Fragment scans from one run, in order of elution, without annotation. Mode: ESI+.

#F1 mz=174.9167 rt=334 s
152.116:59 154.031:53 158.003:999 158.093:75 159.127:46 160.033:47 161.096:49

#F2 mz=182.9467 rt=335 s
150.081:337 151.077:999 152.171:350 156.103:402 165.126:337

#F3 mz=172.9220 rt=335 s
152.965:119 155.069:65 156.967:54 158.002:999 159.078:54 159.114:255 170.798:81

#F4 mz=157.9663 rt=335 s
157.012:11 157.058:9 157.091:26 157.101:82 157.108:20 157.161:9 157.854:13 158.002:401 158.059:17 158.096:999 158.153:225

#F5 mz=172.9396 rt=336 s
155.972:110 157.103:58 158.003:999 160.127:58 171.109:54

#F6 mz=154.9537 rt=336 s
152.054:600 152.061:733 154.957:999

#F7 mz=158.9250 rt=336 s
157.996:100 158.005:306 158.063:27 158.095:999 158.123:13 158.155:202 158.190:11 158.955:13 158.966:38 158.987:11 159.007:34 159.069:15 159.074:33 159.082:38 159.098:91 159.105:175 159.117:54

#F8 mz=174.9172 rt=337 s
151.127:52 155.090:42 157.993:303 158.003:999 158.961:66 158.968:76 159.100:112 161.061:42 164.043:114

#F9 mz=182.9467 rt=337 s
151.074:906 165.055:999 165.128:651

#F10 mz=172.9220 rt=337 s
154.053:96 157.099:80 157.993:363 158.003:999 158.010:482 158.964:157 159.103:161

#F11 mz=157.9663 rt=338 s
155.935:999

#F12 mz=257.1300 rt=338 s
155.005:404 171.031:128 177.958:346 183.883:140 197.051:163 197.876:198 199.111:128 215.076:163 216.037:305 216.047:146 217.003:999 217.964:194 217.995:143 219.048:109 219.058:214 219.177:440 220.107:148 240.234:121

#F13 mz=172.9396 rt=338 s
158.002:999 158.094:44 159.102:161

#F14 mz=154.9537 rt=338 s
153.955:48 153.988:41 153.997:108 154.062:92 154.073:51 154.082:53 154.094:75 154.120:92 154.131:66 154.157:64 154.991:999 155.061:57 155.070:71 155.083:246 155.092:37 155.107:48 155.133:43 155.148:50

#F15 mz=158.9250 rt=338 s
157.994:60 158.004:419 158.074:35 158.096:999 158.120:17 158.154:491 158.961:17 159.007:14 159.013:20 159.069:41 159.089:50 159.102:114 159.117:155 159.154:89 159.184:12

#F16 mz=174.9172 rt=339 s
158.002:999 159.010:93 159.103:79

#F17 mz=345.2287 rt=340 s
226.216:999 227.220:104

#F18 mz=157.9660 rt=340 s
157.001:15 157.060:8 157.073:7 157.083:49 157.096:43 157.107:36 157.119:8 157.134:16 158.003:418 158.096:999 158.154:183 158.190:7

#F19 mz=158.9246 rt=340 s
155.118:999 157.079:999

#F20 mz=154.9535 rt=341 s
153.956:337 153.993:442 154.009:185 154.066:210 154.074:143 154.089:297 154.957:169 154.965:169 154.986:999 154.995:506 155.006:153 155.062:145 155.084:337 155.095:185 155.101:169 155.125:675 155.153:153 155.158:353

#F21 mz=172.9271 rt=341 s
155.103:59 158.002:999 158.013:138 158.093:53 159.002:42 159.110:72

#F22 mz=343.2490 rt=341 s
226.216:999 227.219:85 240.232:765 241.236:91

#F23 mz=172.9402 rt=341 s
149.985:121 153.113:117 154.009:49 157.971:63 158.003:999 158.069:75 159.108:44 159.133:51

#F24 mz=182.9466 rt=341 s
153.091:845 154.974:615 165.128:666 167.011:999

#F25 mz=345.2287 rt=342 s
172.864:52 226.210:554 226.219:999 227.209:44 227.218:169 240.225:60 240.238:168 241.236:873 242.248:42 262.843:64 262.855:82 307.144:53

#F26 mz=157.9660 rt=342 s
156.980:8 157.059:10 157.077:10 157.084:8 157.098:17 157.106:66 157.139:22 158.002:431 158.060:7 158.096:999 158.123:8 158.154:199

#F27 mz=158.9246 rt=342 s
158.001:536 158.042:13 158.096:999 158.117:25 158.153:423 158.958:10 158.998:10 159.009:12 159.071:17 159.097:196 159.104:74 159.156:21 159.163:23

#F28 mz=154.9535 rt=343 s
153.993:54 154.006:199 154.067:91 154.095:66 154.123:72 154.159:226 154.990:999 155.001:260 155.070:75 155.081:60 155.088:139 155.107:57 155.145:130 155.154:54

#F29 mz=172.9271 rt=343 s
157.005:54 158.002:999 171.073:43

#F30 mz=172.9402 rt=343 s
151.084:50 153.053:42 155.094:45 158.002:999

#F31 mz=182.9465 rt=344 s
151.831:451 152.069:935 153.030:435 157.103:484 165.046:435 168.005:580 180.792:999

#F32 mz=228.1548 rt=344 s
151.113:50 151.148:256 175.141:310 175.148:999 176.151:219 186.956:369 188.049:48 189.940:62 193.158:875 194.160:114 210.185:117 211.170:494 212.165:63 212.177:83

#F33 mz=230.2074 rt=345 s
157.969:189 175.147:125 176.143:166 176.154:449 188.038:136 189.932:558 189.968:169 190.988:198 191.123:999 191.133:221 191.976:106 192.980:168 193.139:147 194.155:195 209.089:103 212.240:565 213.094:106 213.238:122

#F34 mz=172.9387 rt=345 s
154.962:64 155.156:99 157.994:309 158.002:999 158.964:150 159.105:56

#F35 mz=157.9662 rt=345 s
156.074:999

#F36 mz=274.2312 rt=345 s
191.944:45 193.929:47 194.954:106 195.908:187 195.920:59 212.234:50 233.202:82 234.194:200 234.208:999 234.915:41 235.167:84 235.203:51 235.213:87 236.062:46 236.933:44

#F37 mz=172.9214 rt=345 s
158.003:999 159.119:49

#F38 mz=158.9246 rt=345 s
157.836:25 158.002:529 158.060:14 158.096:999 158.122:25 158.153:788 158.192:15 158.957:36 158.969:19 159.066:13 159.089:88 159.102:178 159.115:149 159.153:51 159.165:13

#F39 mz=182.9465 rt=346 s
151.000:674 151.079:907 153.008:660 158.858:399 162.129:522 163.059:999 167.011:550 178.985:508

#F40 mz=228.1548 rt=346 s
151.116:43 151.145:57 175.148:541 176.153:63 186.957:224 186.984:78 189.979:67 191.124:999 193.158:366 207.131:175 210.182:103 210.196:56 211.167:186 211.180:96

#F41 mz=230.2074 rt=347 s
189.975:77 191.124:999

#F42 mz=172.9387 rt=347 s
152.050:69 153.962:76 154.090:73 158.000:999 159.076:189 159.084:87 159.098:120 159.110:222

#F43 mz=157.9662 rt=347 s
156.987:8 157.013:28 157.049:8 157.081:20 157.095:39 157.107:26 157.128:9 158.002:503 158.057:19 158.096:902 158.117:14 158.153:999 158.187:10

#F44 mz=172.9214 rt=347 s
156.053:74 158.001:999 158.010:971 158.997:62 159.075:127 159.096:56

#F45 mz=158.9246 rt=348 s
155.125:999

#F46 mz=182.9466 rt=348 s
153.087:557 153.112:538 155.089:941 159.963:461 165.056:576 166.054:903 167.092:999

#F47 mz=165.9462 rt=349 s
155.975:999

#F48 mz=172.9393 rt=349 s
154.085:70 154.099:64 158.003:999 158.087:76 158.100:61 158.960:182 158.996:118 159.104:134

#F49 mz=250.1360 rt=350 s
166.961:498 167.982:639 168.053:890 168.958:652 190.921:617 190.931:999 190.940:706 208.030:664 208.888:522 208.919:617 209.922:546 209.939:711 211.134:581 212.151:711 213.071:534 213.140:510 232.125:723 250.136:732

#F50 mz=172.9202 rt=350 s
154.066:82 156.966:54 158.003:999 158.165:56 158.964:45 158.983:42 158.991:42

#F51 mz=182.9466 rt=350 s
151.066:999 155.089:516 159.121:616 162.986:583 173.146:616 175.868:549

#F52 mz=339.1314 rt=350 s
240.232:999 301.076:258

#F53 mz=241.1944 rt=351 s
154.996:52 155.006:62 156.010:487 158.951:66 160.950:138 165.979:83 173.012:76 180.089:190 183.028:60 185.967:53 185.984:63 187.147:52 199.005:59 199.924:76 199.999:999 202.141:53 203.100:60 224.131:53

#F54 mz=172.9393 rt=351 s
158.003:999 159.120:76 168.896:76

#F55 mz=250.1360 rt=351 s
151.079:565 168.041:552 168.980:736 169.018:539 171.919:642 190.925:552 190.935:943 190.944:700 194.952:693 207.996:660 208.008:654 208.880:688 209.011:999 209.070:577 209.937:770 211.021:526 213.148:838 234.202:577

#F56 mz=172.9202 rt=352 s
149.987:71 157.103:75 157.997:978 158.006:999 158.110:71 158.962:254 159.007:82 159.103:179

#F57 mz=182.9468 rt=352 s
151.075:623 153.093:181 154.098:999 155.082:203 157.877:289 159.966:210 162.037:521 163.036:282 165.164:188 169.012:203

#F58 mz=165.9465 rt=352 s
155.974:999

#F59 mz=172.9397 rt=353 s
154.036:75 154.996:134 155.081:66 155.980:151 156.054:72 156.115:95 158.000:999 158.009:153 158.959:295 159.075:66

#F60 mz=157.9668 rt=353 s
157.068:7 157.104:10 157.127:5 158.004:130 158.096:340 158.153:999

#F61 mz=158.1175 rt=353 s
157.078:9 157.091:6 157.102:27 158.003:226 158.096:384 158.119:13 158.153:999

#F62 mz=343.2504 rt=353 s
240.233:999 241.236:161 301.076:111

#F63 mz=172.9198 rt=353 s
152.051:93 153.083:151 155.050:109 155.089:145 156.136:106 157.997:591 158.005:999 158.093:80 158.952:84 164.927:122

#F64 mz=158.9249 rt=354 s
155.155:999

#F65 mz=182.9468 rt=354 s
159.957:999 181.120:828

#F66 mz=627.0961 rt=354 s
163.040:999 164.038:42 255.065:52 268.076:124 269.082:52 296.066:51 313.075:108 427.114:46 446.110:42 499.109:73 500.104:47 510.170:47 510.663:69

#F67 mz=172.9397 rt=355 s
154.091:133 156.995:73 157.975:50 158.004:999 158.095:52 158.959:44 158.965:48 159.109:44

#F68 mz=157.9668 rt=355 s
154.066:999

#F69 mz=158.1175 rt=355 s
154.956:662 158.117:999

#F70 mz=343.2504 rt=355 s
240.232:999 241.233:170 301.081:148

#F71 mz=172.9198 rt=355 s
154.969:83 155.068:57 155.088:81 158.002:999

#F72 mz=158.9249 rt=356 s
155.066:999 155.199:637

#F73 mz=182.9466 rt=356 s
150.095:365 151.070:999 152.067:440 161.066:312 161.966:376 163.012:301 165.063:580 165.888:344

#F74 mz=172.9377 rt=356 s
158.004:999 159.108:62

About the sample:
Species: Zostera marina
This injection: extract: whole leaf, methanol ASE; material: leaf; method: UPLC-QTOF DDA MS/MS, 1 uL injection
Dataset: Zostera 171106 CDWpeak 150-1200mz
MassIVE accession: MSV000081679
